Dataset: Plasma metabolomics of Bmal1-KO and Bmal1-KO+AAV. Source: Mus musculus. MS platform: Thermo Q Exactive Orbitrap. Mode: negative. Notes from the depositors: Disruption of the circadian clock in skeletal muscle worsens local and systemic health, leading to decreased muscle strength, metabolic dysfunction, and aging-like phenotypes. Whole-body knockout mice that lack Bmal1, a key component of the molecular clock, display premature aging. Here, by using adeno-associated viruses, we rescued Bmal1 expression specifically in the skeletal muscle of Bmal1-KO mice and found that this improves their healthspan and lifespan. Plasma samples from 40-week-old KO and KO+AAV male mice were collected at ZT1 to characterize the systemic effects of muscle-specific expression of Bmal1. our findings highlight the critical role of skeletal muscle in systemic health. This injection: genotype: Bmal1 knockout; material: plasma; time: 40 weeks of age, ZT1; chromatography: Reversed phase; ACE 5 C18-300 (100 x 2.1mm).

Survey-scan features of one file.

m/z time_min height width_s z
186.929 0.70 5.1e5 1 -
620.845 0.70 3.8e5 2 -
322.904 0.70 3.6e5 1 -
552.856 0.70 3.3e5 1 -
484.870 0.70 2.8e5 2 -
390.891 0.70 2.8e5 1 -
869.335 0.70 1.9e5 2 -
348.895 0.70 1.5e5 1 -
895.343 0.70 1.4e5 2 -
518.892 0.70 1.1e5 2 -
164.947 0.70 3.8e5 1 -
850.818 0.70 3.8e5 1 -
918.805 0.70 3.3e5 1 -
892.792 0.70 2.4e5 1 -
719.858 0.70 2.1e5 1 -
863.820 0.70 1.6e5 1 -
855.833 0.70 1.4e5 1 -
986.789 0.70 1.4e5 1 -
814.785 0.70 1.3e5 1 -
788.842 0.70 1.3e5 1 -
803.820 0.70 1.2e5 1 -
720.852 0.70 1.1e5 1 -
610.821 0.70 9.5e4 1 -
782.831 0.70 7.8e5 1 -
648.853 0.70 6.2e5 1 -
704.814 0.70 5.8e5 1 -
730.820 0.70 5.6e5 1 -
716.841 0.70 4.4e5 1 -
460.865 0.70 4.0e5 1 -
528.852 0.70 3.7e5 1 -
596.839 0.70 3.5e5 1 -
392.877 0.70 2.8e5 1 -
96.969 0.70 2.4e5 1 -
164.957 0.70 2.2e5 1 -
626.797 0.71 6.6e5 1 -
516.826 0.71 6.3e5 1 -
448.838 0.71 6.2e5 1 -
584.814 0.71 5.6e5 1 -
586.811 0.71 4.5e5 1 -
518.823 0.71 4.5e5 1 -
694.786 0.71 4.4e5 1 -
576.782 0.71 4.0e5 1 -
450.836 0.71 3.8e5 1 -
352.912 0.71 3.7e5 1 -
324.890 0.71 3.4e5 1 -
256.902 0.71 2.5e5 1 -
146.946 0.71 1.2e5 1 -
244.888 0.71 1.2e5 1 -
312.863 0.71 8.1e5 1 -
618.766 0.71 7.4e5 1 -
548.782 0.71 6.4e5 1 -
254.905 0.71 5.3e5 1 -
380.850 0.71 5.1e5 1 -
616.769 0.71 4.8e5 1 -
610.735 0.71 4.7e5 1 -
676.724 0.71 4.6e5 1 -
552.776 0.71 4.6e5 1 -
506.797 0.71 4.3e5 1 -
508.794 0.71 4.1e5 1 -
634.740 0.71 4.1e5 1 -
494.817 0.71 4.0e5 1 -
440.807 0.71 3.9e5 1 -
574.785 0.71 3.8e5 1 -
382.848 0.71 3.8e5 1 -
566.753 0.71 3.4e5 1 -
284.924 0.71 3.1e5 1 -
368.869 0.71 3.0e5 1 -
564.756 0.71 2.5e5 1 -
342.882 0.71 1.5e5 1 -
274.896 0.71 1.4e5 1 -
232.896 0.71 8.4e5 2 -
598.708 0.71 8.1e5 1 -
474.759 0.71 8.0e5 1 -
358.842 0.71 7.5e5 1 -
608.737 0.71 6.9e5 1 -
542.747 0.71 6.7e5 1 -
484.789 0.71 6.1e5 1 -
600.705 0.71 6.1e5 1 -
314.861 0.71 6.0e5 1 -
538.752 0.71 5.5e5 1 -
244.876 0.71 5.4e5 2 -
614.683 0.71 4.9e5 1 -
426.829 0.71 4.6e5 1 -
498.765 0.71 4.4e5 1 -
616.681 0.71 4.4e5 1 -
606.740 0.71 4.2e5 1 -
372.819 0.71 4.2e5 2 -
666.696 0.71 4.0e5 1 -
438.810 0.71 3.9e5 1 -
556.724 0.71 3.9e5 1 -
596.711 0.71 3.7e5 1 -
624.712 0.71 3.6e5 1 -
656.667 0.71 3.5e5 1 -
496.769 0.71 3.3e5 1 -
668.693 0.71 3.0e5 1 -
164.927 0.71 2.9e5 2 -
558.721 0.71 2.9e5 1 -
554.727 0.71 2.8e5 1 -
500.763 0.71 2.8e5 1 -
476.756 0.71 2.7e5 1 -
